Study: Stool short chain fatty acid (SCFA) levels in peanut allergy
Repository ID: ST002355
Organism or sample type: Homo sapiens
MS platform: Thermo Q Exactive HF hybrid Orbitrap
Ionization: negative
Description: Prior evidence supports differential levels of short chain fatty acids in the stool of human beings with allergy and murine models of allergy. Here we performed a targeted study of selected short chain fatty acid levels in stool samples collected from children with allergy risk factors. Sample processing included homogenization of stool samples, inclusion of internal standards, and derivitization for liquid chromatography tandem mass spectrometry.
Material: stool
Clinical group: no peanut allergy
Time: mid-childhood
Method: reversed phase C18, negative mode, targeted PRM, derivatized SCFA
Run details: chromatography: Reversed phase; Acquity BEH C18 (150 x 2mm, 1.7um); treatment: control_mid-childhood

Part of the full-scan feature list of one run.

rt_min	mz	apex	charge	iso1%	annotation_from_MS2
5.74	311.0690	3.1e6	-	-
5.74	303.9955	3.5e4	-	-
5.74	296.9723	3.0e4	-	-
5.74	287.1079	5.1e4	-	-
5.74	431.1361	2.8e4	-	-
5.75	233.0525	1.5e6	1	9
5.75	295.9644	8.6e4	-	-
5.75	331.9698	3.0e4	-	-
5.75	312.0724	3.9e5	-	-
5.75	260.0717	3.2e5	-	-
5.75	194.0102	6.5e4	-	-
5.75	294.9744	5.7e4	-	-
5.75	299.0012	5.0e4	-	-
5.75	234.7613	3.2e4	-	-
5.76	409.9861	1.6e5	1	14
5.76	395.1593	1.2e5	1	24
5.76	153.0518	5.6e4	-	-
5.76	477.9736	3.2e4	-	-
5.76	197.0753	3.7e7	1	9
5.76	243.0813	3.8e5	1	12
5.76	198.0726	3.7e5	-	-
5.76	196.0693	3.6e5	-	-
5.76	265.0635	1.7e5	-	-
5.76	392.1408	1.2e5	-	-
5.76	295.0529	8.4e4	-	-
5.76	178.9771	7.3e4	-	-
5.76	206.9724	7.2e4	-	-
5.76	327.1392	3.9e4	-	-
5.76	310.0626	3.9e4	-	-
5.76	178.0251	6.1e4	-	-
5.76	295.0434	5.8e4	-	-
5.76	261.0750	2.8e4	-	-
5.77	293.9669	1.5e5	1	10
5.77	215.0094	5.9e4	-	-
5.77	154.0692	4.3e4	-	-
5.77	292.9459	4.3e4	-	-
5.77	305.0035	3.5e4	-	-
5.77	195.0539	1.8e5	1	11
5.77	341.9985	1.4e5	-	-
5.78	194.0568	1.8e7	1	9
5.78	308.0502	1.4e6	1	13	C10H9F3N3O5-
5.78	230.0336	6.3e5	1	13
5.78	158.9777	1.8e5	-	-
5.78	190.9279	1.6e5	-	-
5.78	240.0625	1.4e5	-	-
5.78	257.0528	1.4e5	1	13
5.78	406.9672	9.6e4	-	-
5.78	262.0446	8.0e4	-	-
5.78	170.9435	7.9e4	-	-
5.78	152.0456	7.0e4	-	-
5.78	338.9796	6.8e4	-	-
5.78	151.0504	4.6e4	-	-
5.78	313.0731	3.8e4	-	-
5.78	428.1173	2.9e4	-	-
5.78	398.0819	2.7e5	-	-
5.78	168.9886	5.2e4	-	-
5.78	347.0847	4.6e4	-	-
5.78	164.0458	3.3e4	-	-
5.79	330.0945	8.8e5	1	14
5.79	284.0890	3.4e5	1	18
5.79	206.0566	2.5e5	1	12
5.79	197.1260	1.2e5	-	-
5.79	290.9480	6.9e4	1	13
5.80	320.0656	1.3e5	-	-
5.80	399.0853	4.2e4	-	-
5.80	322.0627	4.0e4	-	-
5.80	157.0110	7.6e4	-	-
5.80	292.0343	3.9e4	-	-
5.81	155.8733	3.3e4	-	-
5.82	454.2577	4.8e4	1	37
5.82	220.0613	3.2e4	-	-
5.83	197.1258	6.8e4	-	-
5.83	194.1060	5.2e4	-	-
5.84	401.1711	5.6e4	1	18
5.85	197.0427	3.9e4	-	-
5.87	164.9467	1.0e5	-	-
5.87	305.0643	3.5e4	1	12
5.91	252.0990	6.6e4	1	15
5.95	170.9435	6.8e4	-	-
5.95	197.9226	3.0e4	-	-
5.98	405.0667	2.8e4	-	-
6.05	398.0820	1.3e5	1	14
6.07	284.0891	1.1e5	1	12
6.11	233.9536	1.4e5	1	7
6.11	266.0785	9.5e4	1	13
6.14	353.1470	1.1e5	1	19
6.15	467.1398	3.3e4	1	23
6.18	212.9789	8.6e4	-	-
6.20	171.0656	3.1e4	-	-
6.20	344.1101	2.7e4	1	12
6.20	321.1141	3.0e4	1	18
6.25	371.0612	1.9e5	1	15
6.25	353.9590	7.2e4	1	9
6.25	325.0558	2.9e4	1	16
6.26	257.0682	4.6e5	1	12	C12H9N4O3-
6.33	284.1415	5.7e4	1	14
6.33	398.1344	4.6e4	1	17
6.42	197.9627	1.5e5	-	-
6.46	292.0578	4.3e4	1	15
6.49	378.0558	1.4e5	-	-
6.49	264.0628	3.3e5	1	12
6.50	360.9536	3.2e4	-	-
6.56	412.0978	4.7e4	1	14
6.56	298.1046	3.1e4	-	-
6.62	238.0832	2.2e5	1	9
6.62	352.0765	8.2e4	1	14
6.68	266.1148	5.6e4	1	11
6.70	432.2367	9.1e4	1	21
6.70	386.2314	6.4e4	1	17
6.71	234.0520	1.4e5	1	11
6.73	382.0871	6.9e5	1	14
6.73	268.0941	3.3e5	1	11
6.73	331.0898	5.8e4	1	13
6.74	314.0997	4.5e5	1	13
6.74	304.0708	1.1e5	1	15
6.74	178.0615	6.9e4	1	11
6.77	187.0970	8.0e4	-	-
6.79	282.1289	5.4e4	1	15
6.79	396.1218	3.2e4	-	-
6.82	487.1700	4.4e4	1	20
6.86	213.1605	3.1e4	-	-
6.87	206.0569	7.0e4	1	11
6.88	325.1177	3.6e4	-	-
6.88	213.0469	1.1e5	-	-
6.89	170.9435	7.1e4	-	-
6.90	320.0238	4.4e4	-	-
6.90	347.9980	3.0e4	-	-
6.90	317.0249	2.8e4	-	-
6.91	327.0972	4.3e6	1	13
6.91	214.1009	5.4e5	1	10
6.91	198.9359	1.3e5	-	-
6.91	311.0813	9.2e4	-	-
6.91	206.9725	7.1e4	-	-
6.91	311.0718	5.6e4	-	-
6.91	170.0976	3.2e4	-	-
6.91	250.0780	3.1e4	-	-
6.91	427.0175	3.1e4	-	-
6.91	232.7637	3.1e4	-	-
6.91	249.0808	2.3e6	1	10
6.91	276.0999	5.2e5	-	-
6.91	309.9950	2.1e5	1	12
6.91	463.1926	9.8e4	1	16
6.91	328.0945	4.8e4	-	-
6.91	296.0889	3.7e4	-	-
6.91	313.0006	3.4e4	-	-
6.92	259.1097	5.0e5	1	11
6.92	427.2157	2.2e5	1	26
6.92	313.9902	3.6e4	-	-
6.92	321.0316	3.6e4	-	-
6.93	213.1036	5.1e7	1	10
6.93	281.0917	2.1e5	1	11
6.93	426.0145	1.8e5	-	-
6.93	358.0269	1.7e5	1	13
6.93	315.0296	6.7e4	1	13
6.93	303.1361	5.4e4	-	-
6.93	343.1673	3.5e4	-	-
6.93	212.0977	1.4e6	-	-
6.93	356.0739	7.7e4	1	23
6.93	248.0746	6.8e4	-	-
6.93	310.0683	4.5e4	-	-
6.94	184.9154	5.4e4	-	-
6.94	277.1033	6.0e4	-	-
6.94	331.0402	2.8e4	-	-
6.94	326.0909	1.1e5	-	-
6.94	170.9434	6.9e4	-	-
6.94	311.0029	4.8e4	-	-
6.95	422.1847	3.7e4	-	-
6.97	208.0725	7.5e6	1	10
6.97	244.0494	2.7e5	1	10
6.97	227.0921	5.2e4	-	-
6.97	420.9831	3.3e4	-	-
6.97	322.0658	7.7e5	1	12
6.97	209.0698	8.0e4	-	-
6.97	271.0686	7.2e4	-	-
6.97	254.0782	5.1e4	-	-
6.98	304.9636	5.5e4	1	12
6.98	276.0602	3.3e4	-	-
6.99	197.0755	8.3e4	-	-
7.02	316.0941	1.2e5	1	18
7.04	170.9435	5.7e4	-	-
7.07	349.9377	3.4e4	-	-
7.08	408.0664	4.1e4	1	15
7.08	442.1485	3.6e4	1	17
7.11	319.0799	3.7e4	1	13
7.22	341.0893	3.1e5	1	18
7.22	409.0770	3.5e4	1	20
7.22	455.0826	2.9e4	1	25
7.27	424.0615	5.3e4	1	19
7.27	310.0683	2.8e4	-	-
7.31	227.0923	5.1e4	-	-
7.32	362.9692	4.1e4	1	11
7.33	380.0714	2.2e5	-	-
7.33	302.0551	5.5e4	1	13
7.33	266.0784	1.0e6	1	12
7.34	234.0520	3.2e5	1	12
7.34	364.9667	2.8e4	-	-
7.34	329.0741	4.3e4	1	13
7.34	381.0748	3.2e4	1	14
7.36	260.0443	7.4e5	1	9
7.36	306.0498	4.7e5	1	10
